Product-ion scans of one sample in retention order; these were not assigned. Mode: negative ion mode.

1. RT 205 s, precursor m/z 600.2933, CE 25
MAJOR, over 40%:
464.316
MODERATE, 10 to 40%:
148.941, 174.955, 214.270, 242.944, 527.446

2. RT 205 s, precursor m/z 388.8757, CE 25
MAJOR, over 40%:
174.956
MODERATE, 10 to 40%:
214.044, 252.909
MINOR, up to 10%:
106.029, 184.952, 301.947, 320.887

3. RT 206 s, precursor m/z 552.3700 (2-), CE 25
MAJOR, over 40%:
492.347
MODERATE, 10 to 40%:
102.379, 159.990, 267.324, 280.922, 323.924, 348.909, 453.674, 648.249

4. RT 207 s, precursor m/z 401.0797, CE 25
MAJOR, over 40%:
112.985, 331.108
MODERATE, 10 to 40%:
174.956, 180.974, 213.785, 248.907, 264.879, 264.941, 313.099, 357.091

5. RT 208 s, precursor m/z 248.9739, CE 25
MAJOR, over 40%:
112.985, 248.974
MODERATE, 10 to 40%:
180.912
MINOR, up to 10%:
126.905, 136.909, 136.932, 180.923, 180.974, 214.147, 214.168

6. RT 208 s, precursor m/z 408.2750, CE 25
MAJOR, over 40%:
340.287
MODERATE, 10 to 40%:
156.948, 174.956, 214.895, 278.916
MINOR, up to 10%:
336.301

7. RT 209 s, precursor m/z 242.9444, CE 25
MAJOR, over 40%:
174.956
MODERATE, 10 to 40%:
146.961
MINOR, up to 10%:
148.956

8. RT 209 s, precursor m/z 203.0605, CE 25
MAJOR, over 40%:
161.013
MODERATE, 10 to 40%:
203.060
MINOR, up to 10%:
114.938, 118.966, 146.961, 156.999, 158.928, 158.997, 184.876, 201.045

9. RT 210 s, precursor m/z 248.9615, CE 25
MAJOR, over 40%:
112.985
MODERATE, 10 to 40%:
180.912
MINOR, up to 10%:
180.923, 180.973, 198.922

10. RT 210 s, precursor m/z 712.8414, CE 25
MAJOR, over 40%:
304.916
MODERATE, 10 to 40%:
112.985, 174.956, 215.133, 215.154, 372.904, 440.827
MINOR, up to 10%:
81.932, 102.956, 125.135

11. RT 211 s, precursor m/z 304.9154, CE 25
MAJOR, over 40%:
174.956
MODERATE, 10 to 40%:
146.961
MINOR, up to 10%:
248.924, 276.919, 304.915

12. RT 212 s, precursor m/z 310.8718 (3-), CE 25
MAJOR, over 40%:
174.956
MINOR, up to 10%:
146.961, 242.944, 267.031, 282.882

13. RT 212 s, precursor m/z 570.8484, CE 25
MAJOR, over 40%:
174.956, 304.915, 434.875
MODERATE, 10 to 40%:
217.082
MINOR, up to 10%:
109.845, 115.009, 202.832, 294.884, 309.050, 489.437

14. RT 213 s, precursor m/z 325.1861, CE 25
MAJOR, over 40%:
325.184
MODERATE, 10 to 40%:
174.956, 189.009
MINOR, up to 10%:
104.953, 126.905, 146.961, 188.948, 253.065, 256.863, 279.858

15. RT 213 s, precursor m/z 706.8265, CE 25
MAJOR, over 40%:
112.985, 304.915, 434.876
MODERATE, 10 to 40%:
174.957, 213.042, 367.995, 503.024, 549.586, 570.140, 613.416

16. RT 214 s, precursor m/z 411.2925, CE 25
MAJOR, over 40%:
411.292
MODERATE, 10 to 40%:
206.917, 274.905
MINOR, up to 10%:
174.956, 190.928, 206.973, 325.922, 382.318

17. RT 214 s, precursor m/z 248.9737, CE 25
MAJOR, over 40%:
112.985, 248.974
MODERATE, 10 to 40%:
180.912
MINOR, up to 10%:
136.932, 180.924, 180.973, 198.923

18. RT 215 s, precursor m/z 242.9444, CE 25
MAJOR, over 40%:
174.956
MODERATE, 10 to 40%:
146.961
MINOR, up to 10%:
148.956

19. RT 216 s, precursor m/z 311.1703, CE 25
MAJOR, over 40%:
174.956
MINOR, up to 10%:
146.961, 148.956, 242.944, 282.881, 311.170

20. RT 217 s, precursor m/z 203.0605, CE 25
MAJOR, over 40%:
161.013
MODERATE, 10 to 40%:
203.060
MINOR, up to 10%:
114.938, 118.966, 146.960, 156.956, 156.999, 158.997, 175.065, 201.045

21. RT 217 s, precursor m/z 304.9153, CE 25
MAJOR, over 40%:
174.956
MODERATE, 10 to 40%:
146.961
MINOR, up to 10%:
213.828, 248.924, 304.915

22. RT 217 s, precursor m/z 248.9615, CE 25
MAJOR, over 40%:
112.985
MODERATE, 10 to 40%:
180.912
MINOR, up to 10%:
136.909, 180.923, 180.972, 198.923

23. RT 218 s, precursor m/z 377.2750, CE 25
MAJOR, over 40%:
377.275
MODERATE, 10 to 40%:
104.953
MINOR, up to 10%:
84.916, 174.957, 213.907, 213.928, 301.942, 308.908

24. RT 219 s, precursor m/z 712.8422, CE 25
MAJOR, over 40%:
304.915
MODERATE, 10 to 40%:
112.985, 174.956, 372.903
MINOR, up to 10%:
319.070, 440.891, 467.699, 528.156, 597.291, 634.404

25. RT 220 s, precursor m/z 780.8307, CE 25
MAJOR, over 40%:
304.915
MODERATE, 10 to 40%:
112.984, 155.914, 196.822, 349.281, 372.902, 396.013, 492.840

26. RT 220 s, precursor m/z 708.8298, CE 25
MAJOR, over 40%:
86.063, 112.985, 174.956, 215.123, 215.993, 284.935, 304.917, 522.638

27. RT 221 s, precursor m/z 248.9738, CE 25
MAJOR, over 40%:
112.985, 248.974
MODERATE, 10 to 40%:
180.912
MINOR, up to 10%:
136.909, 180.923, 180.973, 198.922, 217.975, 220.906

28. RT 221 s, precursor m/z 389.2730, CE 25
MAJOR, over 40%:
174.956
MODERATE, 10 to 40%:
91.978, 171.825, 252.768, 252.909, 276.897, 304.890

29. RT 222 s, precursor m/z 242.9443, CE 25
MAJOR, over 40%:
174.956
MODERATE, 10 to 40%:
146.961
MINOR, up to 10%:
148.956

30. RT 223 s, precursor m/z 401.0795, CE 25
MAJOR, over 40%:
112.985, 331.109, 357.089
MODERATE, 10 to 40%:
215.143, 248.909, 248.960, 264.873, 264.938, 286.956, 313.099

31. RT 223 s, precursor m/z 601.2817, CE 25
MAJOR, over 40%:
465.306
MODERATE, 10 to 40%:
174.956, 301.941, 533.295
MINOR, up to 10%:
117.016, 118.142, 168.121

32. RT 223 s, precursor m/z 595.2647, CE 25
MAJOR, over 40%:
465.306, 595.264
MODERATE, 10 to 40%:
214.027
MINOR, up to 10%:
96.959, 113.863, 174.956, 180.911, 246.077, 301.942, 392.211

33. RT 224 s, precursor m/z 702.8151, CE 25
MAJOR, over 40%:
112.985, 278.915, 294.887, 302.955, 304.914, 622.060, 696.749
MODERATE, 10 to 40%:
170.094, 224.163, 247.751

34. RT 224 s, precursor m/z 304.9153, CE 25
MAJOR, over 40%:
174.956
MODERATE, 10 to 40%:
146.961
MINOR, up to 10%:
248.925, 276.920, 304.915

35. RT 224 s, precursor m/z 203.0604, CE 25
MAJOR, over 40%:
161.013
MODERATE, 10 to 40%:
118.966, 203.061
MINOR, up to 10%:
114.938, 146.961, 156.999, 158.998, 175.066, 184.951, 201.045

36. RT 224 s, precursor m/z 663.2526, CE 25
MAJOR, over 40%:
595.265
MODERATE, 10 to 40%:
112.985, 146.961, 174.956, 213.943, 390.893, 465.308
MINOR, up to 10%:
169.118, 362.837, 440.698

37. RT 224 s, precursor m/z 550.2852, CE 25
MAJOR, over 40%:
278.916, 465.307, 550.284
MODERATE, 10 to 40%:
346.903
MINOR, up to 10%:
98.064, 112.985, 174.957, 216.001

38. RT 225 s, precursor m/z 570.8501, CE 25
MAJOR, over 40%:
304.916
MODERATE, 10 to 40%:
174.956, 214.074, 214.097, 434.876
MINOR, up to 10%:
169.893, 386.233

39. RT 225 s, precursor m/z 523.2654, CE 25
MAJOR, over 40%:
465.306, 523.263
MINOR, up to 10%:
174.956

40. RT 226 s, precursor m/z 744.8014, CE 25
MAJOR, over 40%:
112.986, 176.897, 368.710, 458.184, 540.844

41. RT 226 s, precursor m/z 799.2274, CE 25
MAJOR, over 40%:
174.956, 595.266
MODERATE, 10 to 40%:
102.955, 112.985, 217.912, 242.943

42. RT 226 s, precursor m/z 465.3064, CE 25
MAJOR, over 40%:
465.306
MINOR, up to 10%:
96.959

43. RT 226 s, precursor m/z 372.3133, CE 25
MAJOR, over 40%:
174.956, 304.915
MINOR, up to 10%:
107.926, 147.089, 235.927, 283.103, 301.903

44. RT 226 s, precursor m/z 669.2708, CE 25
MAJOR, over 40%:
465.306
MODERATE, 10 to 40%:
112.985, 533.295
MINOR, up to 10%:
91.125, 233.841

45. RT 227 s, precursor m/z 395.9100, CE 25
MAJOR, over 40%:
191.946
MODERATE, 10 to 40%:
174.957, 259.934
MINOR, up to 10%:
91.061, 204.906, 207.134

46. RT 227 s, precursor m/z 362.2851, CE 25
MAJOR, over 40%:
158.979, 164.926
MODERATE, 10 to 40%:
79.094, 174.956, 226.967, 248.910, 250.898, 280.267, 294.887

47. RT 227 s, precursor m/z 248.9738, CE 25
MAJOR, over 40%:
112.985, 248.974
MODERATE, 10 to 40%:
180.912
MINOR, up to 10%:
136.910, 180.923, 180.972, 198.924

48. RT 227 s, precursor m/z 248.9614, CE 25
MAJOR, over 40%:
112.985
MODERATE, 10 to 40%:
180.912
MINOR, up to 10%:
136.910, 136.932, 180.924, 180.973, 198.924

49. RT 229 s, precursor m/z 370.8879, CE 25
MAJOR, over 40%:
166.924, 174.956
MODERATE, 10 to 40%:
135.917, 214.882, 234.914, 356.807

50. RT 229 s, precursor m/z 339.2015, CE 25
MAJOR, over 40%:
339.200
MINOR, up to 10%:
112.985, 156.999, 186.929, 229.145

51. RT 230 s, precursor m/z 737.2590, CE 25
MAJOR, over 40%:
112.985, 465.309, 533.297
MODERATE, 10 to 40%:
446.761, 531.997, 544.966, 551.494

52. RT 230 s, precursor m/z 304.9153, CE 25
MAJOR, over 40%:
174.956
MODERATE, 10 to 40%:
146.961
MINOR, up to 10%:
248.925, 276.921, 304.914

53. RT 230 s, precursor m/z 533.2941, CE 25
MAJOR, over 40%:
465.306
MINOR, up to 10%:
96.959, 174.956, 533.296

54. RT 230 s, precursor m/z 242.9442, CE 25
MAJOR, over 40%:
174.956
MODERATE, 10 to 40%:
146.961
MINOR, up to 10%:
148.956

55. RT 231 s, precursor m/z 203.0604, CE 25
MAJOR, over 40%:
161.013
MODERATE, 10 to 40%:
118.966, 203.061
MINOR, up to 10%:
114.938, 156.955, 156.999, 158.998, 175.066, 184.950, 201.046

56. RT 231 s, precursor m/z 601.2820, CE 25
MAJOR, over 40%:
465.307
MODERATE, 10 to 40%:
112.985, 174.956, 213.772, 507.294, 533.295
MINOR, up to 10%:
157.012, 163.101, 168.111, 346.336

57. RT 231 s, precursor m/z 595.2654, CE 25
MAJOR, over 40%:
465.306, 595.265
MODERATE, 10 to 40%:
214.992
MINOR, up to 10%:
96.959, 413.896, 585.916

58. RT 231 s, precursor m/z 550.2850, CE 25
MAJOR, over 40%:
278.916, 465.306, 550.284
MODERATE, 10 to 40%:
346.903, 414.892
MINOR, up to 10%:
386.920, 418.020, 480.873

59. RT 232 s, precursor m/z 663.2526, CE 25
MAJOR, over 40%:
595.264
MODERATE, 10 to 40%:
102.956, 112.985, 174.956, 465.307
MINOR, up to 10%:
234.136, 263.270

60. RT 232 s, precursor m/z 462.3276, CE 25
MAJOR, over 40%:
462.328
MODERATE, 10 to 40%:
174.956, 214.222
MINOR, up to 10%:
107.035, 190.929, 242.944, 258.927

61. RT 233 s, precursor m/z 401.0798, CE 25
MAJOR, over 40%:
112.985, 331.111, 357.091
MODERATE, 10 to 40%:
174.955, 180.973, 248.909, 264.876, 264.940, 313.100, 332.867

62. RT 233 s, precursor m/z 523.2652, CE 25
MAJOR, over 40%:
213.997, 465.306, 523.268
MODERATE, 10 to 40%:
83.066, 174.956, 233.190, 278.918, 301.905

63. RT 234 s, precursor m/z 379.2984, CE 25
MAJOR, over 40%:
174.956
MODERATE, 10 to 40%:
242.944
MINOR, up to 10%:
146.961, 175.959, 282.883, 310.875, 311.169, 335.309, 379.297

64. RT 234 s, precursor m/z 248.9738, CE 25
MAJOR, over 40%:
112.985, 248.974
MODERATE, 10 to 40%:
180.912
MINOR, up to 10%:
136.910, 136.932, 180.924, 180.973, 198.923

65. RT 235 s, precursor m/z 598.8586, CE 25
MAJOR, over 40%:
174.956, 215.717
MODERATE, 10 to 40%:
119.154, 242.946

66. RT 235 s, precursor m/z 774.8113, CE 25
MAJOR, over 40%:
112.985, 213.952, 213.976, 304.916, 434.876
MODERATE, 10 to 40%:
143.820, 286.986, 502.869, 531.796, 689.872

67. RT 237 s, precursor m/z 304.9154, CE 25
MAJOR, over 40%:
174.956
MODERATE, 10 to 40%:
146.961
MINOR, up to 10%:
248.924, 276.921, 304.914

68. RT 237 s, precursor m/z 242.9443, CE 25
MAJOR, over 40%:
174.956
MODERATE, 10 to 40%:
146.961
MINOR, up to 10%:
148.956

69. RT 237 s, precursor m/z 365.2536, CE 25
MAJOR, over 40%:
123.998
MODERATE, 10 to 40%:
365.254
MINOR, up to 10%:
125.006, 160.976, 166.924, 174.956, 228.964, 235.927, 296.888, 299.734

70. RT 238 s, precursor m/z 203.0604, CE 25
MAJOR, over 40%:
161.013
MODERATE, 10 to 40%:
203.060
MINOR, up to 10%:
114.938, 118.965, 146.961, 156.999, 158.997, 175.065, 184.877, 201.045

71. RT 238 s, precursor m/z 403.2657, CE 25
MAJOR, over 40%:
403.266
MINOR, up to 10%:
112.985, 118.987, 154.932, 174.956, 198.922, 213.847, 213.868, 230.893, 301.947

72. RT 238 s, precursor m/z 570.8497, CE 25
MAJOR, over 40%:
304.915
MODERATE, 10 to 40%:
174.956, 434.874
MINOR, up to 10%:
95.127, 210.180

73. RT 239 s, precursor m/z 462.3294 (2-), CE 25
MAJOR, over 40%:
462.328
MODERATE, 10 to 40%:
174.956, 190.930, 242.944
MINOR, up to 10%:
77.004, 112.292, 135.282, 216.472, 394.332, 550.232

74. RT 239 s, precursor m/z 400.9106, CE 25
MAJOR, over 40%:
112.985, 331.110, 357.089
MODERATE, 10 to 40%:
216.079, 229.208, 248.906, 252.938, 264.875, 264.938, 313.099

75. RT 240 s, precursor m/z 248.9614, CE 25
MAJOR, over 40%:
112.985
MODERATE, 10 to 40%:
180.912
MINOR, up to 10%:
136.909, 180.924, 180.973, 198.923

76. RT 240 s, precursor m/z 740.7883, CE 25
MAJOR, over 40%:
102.956, 112.985, 424.790, 442.936, 446.812, 468.841, 644.973
MODERATE, 10 to 40%:
92.101

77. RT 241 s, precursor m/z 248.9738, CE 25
MAJOR, over 40%:
112.985, 248.974
MODERATE, 10 to 40%:
180.912
MINOR, up to 10%:
136.932, 180.924, 180.972, 198.923, 214.875

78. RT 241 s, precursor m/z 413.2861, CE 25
MAJOR, over 40%:
215.057, 276.920, 335.309, 379.298
MODERATE, 10 to 40%:
82.924, 208.915, 289.876, 357.737

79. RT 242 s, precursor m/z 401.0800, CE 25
MAJOR, over 40%:
112.985, 331.112, 357.090
MODERATE, 10 to 40%:
174.956, 180.973, 245.981, 248.908, 264.876, 264.937, 313.100

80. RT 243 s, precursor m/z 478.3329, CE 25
MAJOR, over 40%:
478.332
MODERATE, 10 to 40%:
196.038, 274.906, 342.888
MINOR, up to 10%:
206.915, 281.253, 402.495

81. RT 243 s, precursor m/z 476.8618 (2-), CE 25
MAJOR, over 40%:
278.915
MODERATE, 10 to 40%:
78.314, 88.111, 93.836, 379.398, 408.872, 462.186

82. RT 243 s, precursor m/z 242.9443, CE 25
MAJOR, over 40%:
174.956
MODERATE, 10 to 40%:
146.961
MINOR, up to 10%:
148.956

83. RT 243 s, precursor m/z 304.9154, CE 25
MAJOR, over 40%:
174.956
MODERATE, 10 to 40%:
146.961
MINOR, up to 10%:
248.925, 276.921, 304.916

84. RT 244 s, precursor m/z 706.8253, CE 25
MAJOR, over 40%:
304.916, 434.874
MODERATE, 10 to 40%:
112.985, 174.956, 363.730

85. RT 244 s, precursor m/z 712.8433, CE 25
MAJOR, over 40%:
304.916
MODERATE, 10 to 40%:
112.985, 174.956, 213.768, 372.906
MINOR, up to 10%:
305.665, 414.927

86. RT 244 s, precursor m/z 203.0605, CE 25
MAJOR, over 40%:
161.013
MODERATE, 10 to 40%:
203.060
MINOR, up to 10%:
114.938, 118.966, 156.955, 156.999, 158.998, 175.066, 184.950, 201.044

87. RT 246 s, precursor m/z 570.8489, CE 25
MAJOR, over 40%:
304.915
MODERATE, 10 to 40%:
174.956, 434.874
MINOR, up to 10%:
82.000, 85.995, 280.344, 370.699, 424.855, 502.950

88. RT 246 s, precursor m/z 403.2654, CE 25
MAJOR, over 40%:
403.265
MODERATE, 10 to 40%:
112.985, 154.933, 193.169, 197.820, 198.923, 205.806, 217.907, 273.725
MINOR, up to 10%:
82.095

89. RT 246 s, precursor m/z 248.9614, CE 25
MAJOR, over 40%:
112.985
MODERATE, 10 to 40%:
180.912
MINOR, up to 10%:
136.909, 136.932, 180.924, 180.972

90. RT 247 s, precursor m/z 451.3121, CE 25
MAJOR, over 40%:
451.312
MINOR, up to 10%:
85.051, 119.068, 174.955, 178.949, 214.070, 214.090, 403.303

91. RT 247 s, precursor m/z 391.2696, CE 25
MAJOR, over 40%:
123.998, 254.922
MODERATE, 10 to 40%:
102.956, 174.956, 186.929
MINOR, up to 10%:
146.113, 296.893, 391.270

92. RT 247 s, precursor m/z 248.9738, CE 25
MAJOR, over 40%:
112.985, 248.974
MODERATE, 10 to 40%:
180.912
MINOR, up to 10%:
136.932, 180.924, 180.973, 215.929

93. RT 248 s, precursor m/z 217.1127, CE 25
MAJOR, over 40%:
175.065
MODERATE, 10 to 40%:
96.959, 127.870, 133.018, 146.961, 148.948, 148.957, 159.860, 170.883, 217.113

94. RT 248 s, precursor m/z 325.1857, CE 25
MAJOR, over 40%:
325.185
MODERATE, 10 to 40%:
174.957, 189.008
MINOR, up to 10%:
126.904, 144.903, 146.961, 188.950, 243.075, 279.859

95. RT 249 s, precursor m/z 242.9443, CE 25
MAJOR, over 40%:
174.956
MODERATE, 10 to 40%:
146.961
MINOR, up to 10%:
148.957

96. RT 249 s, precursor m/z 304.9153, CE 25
MAJOR, over 40%:
174.956
MODERATE, 10 to 40%:
146.961
MINOR, up to 10%:
248.925, 304.916

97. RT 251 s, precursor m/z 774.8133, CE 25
MAJOR, over 40%:
112.985, 213.963, 213.986, 304.914, 434.876
MODERATE, 10 to 40%:
113.016, 139.917, 174.956

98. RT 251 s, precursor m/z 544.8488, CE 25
MAJOR, over 40%:
278.915, 408.874
MODERATE, 10 to 40%:
215.102, 215.123, 340.913
MINOR, up to 10%:
134.043

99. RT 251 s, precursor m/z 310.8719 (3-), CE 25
MAJOR, over 40%:
174.956
MINOR, up to 10%:
146.961, 242.944, 267.030, 282.881, 310.875

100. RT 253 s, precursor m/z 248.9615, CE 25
MAJOR, over 40%:
112.985
MODERATE, 10 to 40%:
180.912
MINOR, up to 10%:
180.924, 180.972, 220.912

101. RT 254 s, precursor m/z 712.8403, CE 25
MAJOR, over 40%:
304.916
MODERATE, 10 to 40%:
75.874, 98.952, 174.956, 217.920, 372.905, 423.101

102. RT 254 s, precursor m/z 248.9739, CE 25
MAJOR, over 40%:
112.985, 248.974
MODERATE, 10 to 40%:
180.912
MINOR, up to 10%:
136.932, 180.924, 180.973, 213.959

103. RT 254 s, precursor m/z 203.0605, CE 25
MAJOR, over 40%:
161.013
MODERATE, 10 to 40%:
203.061
MINOR, up to 10%:
114.938, 115.921, 118.966, 146.961, 156.999, 158.997, 160.893, 201.045

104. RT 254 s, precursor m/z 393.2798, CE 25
MAJOR, over 40%:
174.957, 189.008, 215.910, 325.186, 349.145

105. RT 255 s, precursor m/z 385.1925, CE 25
MAJOR, over 40%:
112.985, 385.192
MODERATE, 10 to 40%:
180.973, 248.907, 357.199
MINOR, up to 10%:
180.898, 215.042, 248.961, 316.896, 355.181

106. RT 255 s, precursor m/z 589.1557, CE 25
MAJOR, over 40%:
174.956, 385.194
MODERATE, 10 to 40%:
112.985, 214.848, 214.869, 242.946, 248.963, 453.178
MINOR, up to 10%:
146.961, 313.300

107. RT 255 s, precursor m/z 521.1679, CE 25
MAJOR, over 40%:
112.985, 174.956, 385.193
MODERATE, 10 to 40%:
180.973, 248.962
MINOR, up to 10%:
180.881, 180.899, 248.900, 316.890, 384.876

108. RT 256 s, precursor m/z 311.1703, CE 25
MAJOR, over 40%:
174.956
MODERATE, 10 to 40%:
146.961
MINOR, up to 10%:
148.956, 223.040, 241.051, 242.944, 267.032, 282.882, 311.170

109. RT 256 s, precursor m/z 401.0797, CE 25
MAJOR, over 40%:
112.985, 313.185, 331.111, 357.089
MODERATE, 10 to 40%:
174.955, 180.973, 248.903, 264.878, 313.100, 357.175

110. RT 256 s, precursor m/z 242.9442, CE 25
MAJOR, over 40%:
174.956
MODERATE, 10 to 40%:
146.961
MINOR, up to 10%:
148.956

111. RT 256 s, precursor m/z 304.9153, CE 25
MAJOR, over 40%:
174.956
MODERATE, 10 to 40%:
146.961
MINOR, up to 10%:
248.924, 276.921, 304.916

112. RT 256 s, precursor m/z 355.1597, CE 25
MAJOR, over 40%:
355.160
MODERATE, 10 to 40%:
116.928, 218.982
MINOR, up to 10%:
99.925, 115.920, 174.955, 218.951, 273.185, 311.170, 343.159

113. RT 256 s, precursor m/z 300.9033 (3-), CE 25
MAJOR, over 40%:
164.927
MODERATE, 10 to 40%:
174.957, 186.939, 232.918, 254.927, 255.234
MINOR, up to 10%:
118.950, 136.932, 383.087, 459.147

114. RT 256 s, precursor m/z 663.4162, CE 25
MAJOR, over 40%:
385.192, 595.429
MODERATE, 10 to 40%:
112.985
MINOR, up to 10%:
87.878, 156.898, 215.940, 239.870, 335.666, 404.758, 477.664

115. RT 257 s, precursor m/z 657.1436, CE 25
MAJOR, over 40%:
174.956, 385.192
MODERATE, 10 to 40%:
112.985, 213.799, 213.822, 218.843, 242.944, 343.353, 453.181

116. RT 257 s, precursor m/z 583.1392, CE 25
MAJOR, over 40%:
174.956, 242.944, 515.154
MODERATE, 10 to 40%:
304.915, 310.928, 312.872, 385.194
MINOR, up to 10%:
398.137, 426.693, 450.730

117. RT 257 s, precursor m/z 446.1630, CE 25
MAJOR, over 40%:
174.956
MODERATE, 10 to 40%:
242.944, 270.864, 310.872, 348.313, 357.177, 401.167, 408.033, 446.163
MINOR, up to 10%:
364.872

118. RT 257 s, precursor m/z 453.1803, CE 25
MAJOR, over 40%:
112.985, 385.192
MODERATE, 10 to 40%:
174.956, 180.973, 248.904, 248.961
MINOR, up to 10%:
146.960, 215.082, 316.891, 338.879

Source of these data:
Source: Homo sapiens
MS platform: ABI Sciex 6600 TripleTOF
Study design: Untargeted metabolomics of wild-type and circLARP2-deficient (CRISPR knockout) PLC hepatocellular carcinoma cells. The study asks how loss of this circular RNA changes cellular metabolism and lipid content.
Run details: material: Cultured cells; genotype: wild type; strain: PLC/PRF/5 (PLC) hepatocellular carcinoma cell line; chromatography: HILIC; ACQUITY UPLC BEH Amide (100 x 2.1mm,1.7um)
Study: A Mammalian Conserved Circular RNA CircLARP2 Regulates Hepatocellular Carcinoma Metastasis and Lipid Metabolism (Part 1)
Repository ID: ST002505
